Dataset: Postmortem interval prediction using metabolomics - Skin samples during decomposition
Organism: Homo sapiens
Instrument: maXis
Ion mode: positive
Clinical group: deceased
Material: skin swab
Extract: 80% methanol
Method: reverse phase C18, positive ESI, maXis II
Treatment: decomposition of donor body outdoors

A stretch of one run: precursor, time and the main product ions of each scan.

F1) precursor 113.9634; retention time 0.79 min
* 90.9532; 60
* 108.9478; 100

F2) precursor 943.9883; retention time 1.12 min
* 198.7767; 5
* 276.2703; 5
* 405.2870; 5
* 600.1312; 9
* 622.7515; 11
* 664.0325; 6
* 713.7462; 7
* 749.0441; 7
* 760.1028; 7
* 767.8322; 13
* 774.6763; 6
* 839.3344; 5
* 924.6321; 11
* 943.9833; 100

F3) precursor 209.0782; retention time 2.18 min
* 134.0985; 24
* 193.1270; 100
* 201.9641; 21

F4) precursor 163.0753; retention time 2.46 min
* 75.5528; 4
* 86.3470; 7
* 106.0425; 16
* 163.0728; 100

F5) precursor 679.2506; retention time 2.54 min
* 337.1009; 47
* 338.1039; 7
* 339.1096; 7
* 365.0493; 9
* 365.1372; 100
* 366.1321; 12

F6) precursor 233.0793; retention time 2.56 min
* 172.0460; 27
* 173.0586; 100
* 229.2437; 27

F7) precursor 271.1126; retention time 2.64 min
* 112.1060; 38
* 121.0575; 15
* 127.0576; 31
* 175.0785; 50
* 179.0893; 55
* 186.9704; 37
* 211.2198; 64
* 212.1695; 43
* 219.0767; 42
* 227.1353; 37
* 229.0109; 100
* 236.1615; 34
* 246.9926; 39
* 247.8610; 15
* 253.1104; 41
* 253.1463; 42
* 255.1243; 32
* 265.0305; 27

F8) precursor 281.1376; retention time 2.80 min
* 95.0866; 62
* 99.0757; 53
* 121.0273; 40
* 149.0988; 19
* 163.1113; 23
* 163.1530; 39
* 167.1575; 27
* 171.0510; 27
* 171.1359; 28
* 172.1147; 17
* 174.0992; 37
* 191.1805; 33
* 197.1931; 20
* 223.0851; 52
* 225.1255; 31
* 245.1415; 26
* 246.2062; 37
* 247.2392; 100
* 263.1377; 48
* 264.1174; 39
* 279.1303; 29
* 279.2396; 28

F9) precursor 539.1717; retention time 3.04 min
* 103.0680; 16
* 153.0593; 20
* 161.0583; 23
* 181.0446; 35
* 184.0526; 15
* 193.0440; 15
* 229.0345; 24
* 295.0620; 20
* 301.1142; 15
* 307.0244; 18
* 307.1423; 22
* 329.0754; 15
* 329.1032; 19
* 337.0787; 22
* 337.1037; 28
* 338.1158; 15
* 365.1342; 22
* 401.6524; 15
* 402.9910; 16
* 409.0866; 16
* 477.1669; 24
* 539.1736; 100

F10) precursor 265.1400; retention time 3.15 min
* 99.0239; 12
* 101.0286; 8
* 107.0458; 7
* 110.1121; 6
* 159.0790; 7
* 173.0224; 12
* 175.0679; 7
* 176.0867; 7
* 177.1253; 9
* 179.9933; 11
* 203.0466; 9
* 209.0648; 8
* 209.1125; 28
* 219.0527; 9
* 227.1200; 8
* 228.9021; 10
* 237.0975; 12
* 247.0889; 9
* 249.0490; 5
* 249.1182; 39
* 263.1116; 10
* 265.1380; 100

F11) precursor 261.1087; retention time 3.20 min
* 137.0905; 27
* 161.0917; 32
* 181.1247; 41
* 183.1395; 76
* 186.1515; 8
* 201.1270; 32
* 220.0882; 32
* 227.1251; 35
* 234.1432; 24
* 242.1356; 32
* 243.1060; 37
* 245.1417; 100
* 247.0899; 30
* 259.1982; 34

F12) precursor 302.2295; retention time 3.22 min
* 101.0495; 5
* 144.0660; 4
* 165.1300; 5
* 175.0603; 4
* 179.0871; 5
* 181.0489; 5
* 184.0741; 4
* 193.1219; 6
* 209.1101; 7
* 213.1419; 5
* 227.1164; 5
* 242.2094; 28
* 249.1223; 11
* 249.1677; 7
* 250.1703; 5
* 259.0808; 5
* 266.1406; 4
* 266.1574; 5
* 267.1422; 5
* 283.1608; 4
* 285.1306; 4
* 302.2283; 100
